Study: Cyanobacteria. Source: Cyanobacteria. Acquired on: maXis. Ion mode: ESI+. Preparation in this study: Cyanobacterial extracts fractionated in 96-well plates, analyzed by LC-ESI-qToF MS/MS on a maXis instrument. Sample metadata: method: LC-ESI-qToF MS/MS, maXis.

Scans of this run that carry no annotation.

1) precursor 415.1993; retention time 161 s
219.100:100 237.115:11 121.098:11 220.099:10 124.997:9 300.131:8 266.085:8 284.070:8 385.137:8 267.168:7 307.866:7 201.118:7 120.095:7 316.916:7

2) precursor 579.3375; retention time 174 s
577.337:100 321.127:49 420.247:35 347.187:35 379.245:34 319.110:32 576.329:31 329.176:30 155.084:29 235.149:29 234.177:27 234.091:27 501.244:26 180.096:26

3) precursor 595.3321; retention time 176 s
595.340:100 593.329:62 287.127:22 592.309:18 564.334:17 363.169:16 207.100:16 447.295:15 563.323:13 395.235:12 578.331:12 245.111:11 304.153:11 321.182:11

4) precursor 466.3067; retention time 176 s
412.285:100 430.299:65 431.292:31 413.285:25 337.252:23 464.191:22 287.128:20 432.306:19 369.169:17 466.311:17 389.189:17 385.159:16 214.167:16 463.257:15

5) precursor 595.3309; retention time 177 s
593.319:100 337.197:39 563.325:36 329.169:31 335.188:30 207.100:28 451.202:28 463.266:27 592.320:27 351.171:26 576.313:26 437.260:25 377.237:24 125.099:24

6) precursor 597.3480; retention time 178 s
595.343:100 287.129:28 335.181:27 385.144:20 565.338:18 594.341:17 534.296:17 549.348:16 217.103:16 533.311:15 273.069:14 351.173:14 419.242:14 453.149:13

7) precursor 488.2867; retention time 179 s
485.231:100 413.263:65 181.121:64 265.141:55 486.281:54 427.200:53 432.279:47 470.290:42 209.134:40 247.012:40 351.204:40 485.292:37 223.139:37 486.236:37

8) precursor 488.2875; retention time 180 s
486.238:100 485.236:94 413.256:78 412.279:52 485.294:41 289.141:39 471.290:39 171.111:37 221.113:37 453.330:37 470.287:35 323.130:32 469.277:31 371.257:30

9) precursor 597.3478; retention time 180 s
595.347:100 533.307:52 385.145:52 335.183:49 563.321:40 353.187:37 405.220:36 267.160:35 565.328:34 465.283:31 463.265:30 594.330:29 363.217:28 577.342:27

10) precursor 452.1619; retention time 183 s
264.064:100 173.094:94 418.283:86 433.290:82 449.201:80 289.153:78 450.210:74 265.075:72 355.149:66 189.122:64 205.119:63 291.172:62 239.138:58 410.040:58

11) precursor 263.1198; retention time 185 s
261.112:100 135.118:76 245.157:76 175.072:66 224.124:60 261.237:59 189.090:58 220.136:57 190.114:54 247.161:54 109.102:52 169.071:44 66.966:43 150.092:43

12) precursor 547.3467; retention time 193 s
545.340:100 331.190:17 193.125:17 211.086:12 544.317:12 189.087:11 263.155:11 496.765:11 529.355:11 527.996:11 332.079:11 469.319:10 529.511:10 133.125:10

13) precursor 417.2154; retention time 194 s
415.211:100 226.110:58 237.164:51 282.974:45 332.206:43 219.078:42 319.114:42 379.191:42 328.169:41 176.165:39 285.168:38 213.051:37 271.111:37 356.192:35

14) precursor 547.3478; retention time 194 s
545.344:100 259.124:17 402.036:15 544.257:14 511.278:14 311.154:14 161.060:13 213.112:13 539.797:13 211.089:12 363.154:12 364.189:12 193.085:12 162.970:12

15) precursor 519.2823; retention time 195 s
119.088:100 157.098:83 137.099:73 486.312:72 187.143:71 461.231:71 189.093:69 516.261:69 504.337:68 261.139:67 517.281:67 195.031:66 123.084:65 419.229:64

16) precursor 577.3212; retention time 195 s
575.315:100 575.110:59 561.344:56 549.345:55 145.103:53 574.289:52 421.260:51 547.330:39 379.241:37 479.315:36 195.081:35 550.326:34 461.145:34 135.118:32

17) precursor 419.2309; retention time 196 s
417.226:100 210.136:19 288.144:17 123.115:16 181.126:15 315.176:15 357.215:15 236.136:15 376.147:15 336.179:14 387.664:14 194.070:14 177.128:14 316.244:14

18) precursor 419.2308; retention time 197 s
417.225:100 417.282:22 417.160:13 356.140:11 319.164:10 229.142:10 416.178:9 179.070:8 168.053:8 383.151:7 385.199:7 119.087:7 316.149:7 403.201:7

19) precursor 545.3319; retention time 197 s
543.326:100 377.198:50 461.279:49 329.161:46 543.259:46 373.185:43 530.790:42 527.297:41 497.187:39 283.173:38 188.117:36 387.695:36 454.213:36 480.474:36

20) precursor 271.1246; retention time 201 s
254.248:100 105.071:64 223.213:47 122.094:46 269.168:43 218.107:39 222.093:36 240.100:34 251.158:34 223.172:32 147.925:31 202.110:31 168.107:30 191.095:30

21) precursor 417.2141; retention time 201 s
415.206:100 417.220:73 400.317:41 159.114:32 199.144:32 223.109:25 414.289:25 203.181:24 165.091:24 335.038:23 393.213:23 111.872:22 215.104:22 351.218:22

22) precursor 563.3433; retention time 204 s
561.339:100 531.327:42 532.330:19 319.189:14 405.264:14 560.333:12 277.174:12 403.243:11 533.344:9 363.221:8 361.234:8 545.347:6 447.273:6 544.343:6

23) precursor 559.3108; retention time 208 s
403.245:100 557.306:71 545.348:51 531.331:48 505.329:39 361.236:36 293.172:35 192.115:30 319.182:29 459.299:28 277.172:28 363.210:28 177.087:25 219.980:25

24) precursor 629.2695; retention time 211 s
627.286:100 547.361:63 548.364:30 549.367:10 611.322:8 626.277:7 561.321:6 313.779:5 109.064:5 430.299:5 365.713:5 377.237:5 563.352:5 463.300:5

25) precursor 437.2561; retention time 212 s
419.293:100 421.210:92 409.259:80 278.131:78 105.073:75 158.063:73 191.027:64 145.017:63 418.291:57 329.219:56 231.141:55 378.444:55 274.165:53 401.321:53

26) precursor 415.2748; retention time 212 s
201.091:100 282.168:84 199.145:82 413.251:80 191.079:76 398.206:75 369.272:71 396.293:70 413.300:70 143.088:65 275.118:65 291.121:65 341.230:65 412.307:64

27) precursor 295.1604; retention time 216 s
293.176:100 226.950:87 293.247:86 151.114:76 254.097:76 283.151:70 263.042:67 204.092:64 203.098:63 253.130:63 259.186:62 284.137:62 211.123:60 261.157:60

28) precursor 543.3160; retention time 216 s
543.322:100 498.485:43 529.343:32 149.093:30 407.207:28 59.951:26 440.260:26 449.711:26 541.336:26 109.060:26 541.285:25 443.209:24 503.302:24 444.232:23

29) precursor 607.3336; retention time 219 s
605.369:100 563.365:31 491.301:28 151.114:26 569.297:25 163.110:24 545.361:23 359.220:22 527.338:22 551.278:21 590.400:21 385.219:20 604.376:20 331.162:19

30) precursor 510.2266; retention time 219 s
244.121:100 149.091:87 438.211:82 252.134:80 503.299:77 508.244:76 494.317:74 427.723:73 447.696:71 229.839:70 108.081:69 293.145:69 180.078:67 338.163:67

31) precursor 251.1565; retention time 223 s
203.143:100 121.101:96 220.119:88 231.135:81 234.945:74 122.044:69 222.120:69 235.941:67 242.116:67 173.104:62 235.052:61 249.172:61 201.098:60 220.072:58

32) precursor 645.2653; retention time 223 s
643.275:100 531.326:63 563.349:42 545.345:32 561.336:29 532.332:26 546.351:19 405.231:18 448.271:17 505.303:16 613.256:15 491.296:14 627.282:13 287.195:13

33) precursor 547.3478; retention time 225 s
545.345:100 544.326:9 445.240:7 447.263:7 435.168:6 528.851:6 302.217:6 218.112:6 290.161:6 360.185:6 434.143:6 277.092:6 469.238:6 485.736:6

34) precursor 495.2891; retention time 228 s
285.135:100 235.099:69 267.126:54 253.110:53 271.121:38 303.148:34 286.139:28 268.129:22 236.108:16 255.122:15 453.259:12 463.305:11 241.113:11 254.115:10

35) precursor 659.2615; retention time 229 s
579.351:100 577.331:38 580.356:31 581.361:10 281.159:9 322.165:8 390.038:8 579.555:8 655.460:8 320.196:7 544.324:7 596.198:7 235.101:7 495.301:7

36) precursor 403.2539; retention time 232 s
401.237:100 139.071:70 129.056:63 264.157:63 282.166:56 109.099:53 133.102:51 265.194:47 317.251:45 362.096:43 221.154:42 230.157:42 322.137:40 386.302:40

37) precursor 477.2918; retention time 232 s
475.308:100 251.159:76 439.278:70 458.129:66 372.232:63 400.302:62 128.062:61 303.177:60 414.296:60 95.095:59 270.192:58 147.122:57 173.136:57 295.182:55

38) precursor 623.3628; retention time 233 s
621.357:100 547.367:72 563.360:60 491.305:55 605.373:54 545.354:49 223.061:43 349.143:41 285.128:40 500.333:38 621.162:38 143.103:38 191.145:38 147.119:37

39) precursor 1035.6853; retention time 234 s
529.350:100 530.356:29 531.354:14 445.289:8 527.335:5 547.362:4 446.298:4 528.343:4 573.275:3 769.125:3 506.290:3 493.214:3 836.448:3 431.158:2

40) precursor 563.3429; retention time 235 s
561.339:100 531.332:44 532.333:37 545.346:22 403.251:16 361.230:14 447.269:14 560.299:13 448.275:13 429.256:12 288.919:12 487.347:12 546.348:12 549.329:11

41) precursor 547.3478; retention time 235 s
545.342:100 544.333:16 488.473:13 530.349:13 321.197:12 451.075:12 517.810:12 335.226:11 231.001:11 249.037:11 425.190:11 478.965:11 502.334:11 529.346:11

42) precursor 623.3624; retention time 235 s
563.350:100 621.364:94 564.352:82 447.274:80 545.345:75 606.383:68 621.324:68 546.343:67 620.383:67 491.298:66 547.360:61 125.099:57 561.383:56 621.284:54

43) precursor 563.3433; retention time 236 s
561.343:100 545.341:45 531.330:25 193.154:24 546.340:24 281.209:23 361.235:23 533.347:23 445.297:22 503.298:21 448.263:21 447.265:20 532.418:17 403.246:17

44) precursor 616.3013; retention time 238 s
544.258:100 614.324:99 547.348:86 545.260:75 583.260:49 459.301:47 165.099:46 418.162:45 585.347:45 316.659:44 585.278:43 182.093:42 153.092:41 365.158:41

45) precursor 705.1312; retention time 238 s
452.129:100 669.172:48 454.118:40 612.125:24 611.122:20 581.114:19 671.159:18 250.049:16 703.353:13 222.040:12 455.119:12 509.717:11 371.242:11 672.156:11

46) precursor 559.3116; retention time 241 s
559.319:100 557.302:77 373.239:70 215.148:59 545.332:59 105.077:53 222.132:52 277.142:52 401.182:51 120.082:50 219.090:48 249.034:48 499.309:48 389.665:47

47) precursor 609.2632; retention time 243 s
607.381:100 529.350:43 547.359:24 606.369:24 548.366:23 530.349:22 589.283:13 546.356:13 607.462:12 572.263:11 607.260:11 357.173:11 297.908:9 567.261:9

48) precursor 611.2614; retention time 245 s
529.349:100 609.272:88 608.380:31 530.351:30 547.358:16 191.101:13 445.288:12 609.388:10 548.369:10 551.548:9 587.323:9 277.112:9 531.351:9 175.147:9

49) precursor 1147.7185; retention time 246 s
547.362:100 548.364:69 623.374:43 624.374:22 549.362:13 621.354:10 315.099:9 397.086:8 484.334:7 565.288:7 616.161:7 795.523:7 439.267:7 488.276:7

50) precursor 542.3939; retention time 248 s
507.363:100 489.355:66 508.369:56 211.168:47 155.106:44 507.494:35 471.346:34 490.365:31 221.154:29 282.275:28 441.293:28 342.181:28 355.194:27 257.146:26

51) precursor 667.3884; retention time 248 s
607.378:100 608.385:40 665.367:22 611.334:15 133.104:10 530.347:10 427.258:10 195.098:9 105.073:9 609.399:9 384.668:9 529.344:9 212.105:9 243.102:9

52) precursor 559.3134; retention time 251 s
557.326:100 317.166:77 329.202:76 556.422:73 175.118:71 293.122:68 483.332:65 531.685:65 290.192:62 329.108:61 193.007:60 224.119:60 289.179:60 299.198:60

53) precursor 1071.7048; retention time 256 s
547.360:100 548.366:63 549.371:22 544.388:16 599.989:15 543.382:13 508.307:9 513.706:8 510.342:7 545.424:6 664.204:6 481.277:6 639.267:6 609.273:6

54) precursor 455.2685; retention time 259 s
438.306:100 168.104:92 453.312:80 412.237:74 435.276:67 289.998:62 376.243:61 67.077:60 386.156:59 393.283:59 403.309:59 213.144:58 305.266:57 197.065:56

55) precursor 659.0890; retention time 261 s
424.092:100 623.127:65 222.020:48 625.122:26 624.127:23 426.100:19 425.103:16 626.134:16 380.103:13 579.128:12 537.948:12 577.333:11 255.101:10 427.090:9

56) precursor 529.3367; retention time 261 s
221.130:100 241.077:97 476.282:97 527.339:97 282.158:94 210.113:92 410.742:92 166.100:90 506.303:90 182.127:89 165.045:87 225.117:86 236.121:84 472.212:84

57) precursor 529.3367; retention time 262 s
467.277:100 455.019:89 214.139:87 445.288:87 527.344:80 283.175:77 368.203:74 255.155:73 478.508:73 280.159:71 425.971:71 466.228:70 147.083:69 133.090:67

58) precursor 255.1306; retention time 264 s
197.980:100 214.081:69 241.111:64 242.195:63 117.954:62 185.926:60 176.112:55 246.743:53 197.107:51 230.932:51 83.098:50 159.114:50 155.958:49 91.091:48

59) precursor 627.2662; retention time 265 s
547.359:100 625.262:47 545.343:40 548.359:35 546.347:27 624.382:22 611.239:17 549.388:14 625.376:13 543.323:13 489.341:12 437.184:11 351.654:10 289.091:10

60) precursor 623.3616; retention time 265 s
545.343:100 547.361:71 543.337:39 563.356:37 621.337:34 546.340:32 529.330:29 531.304:26 605.369:25 533.232:25 126.096:23 149.093:23 219.998:23 541.329:22
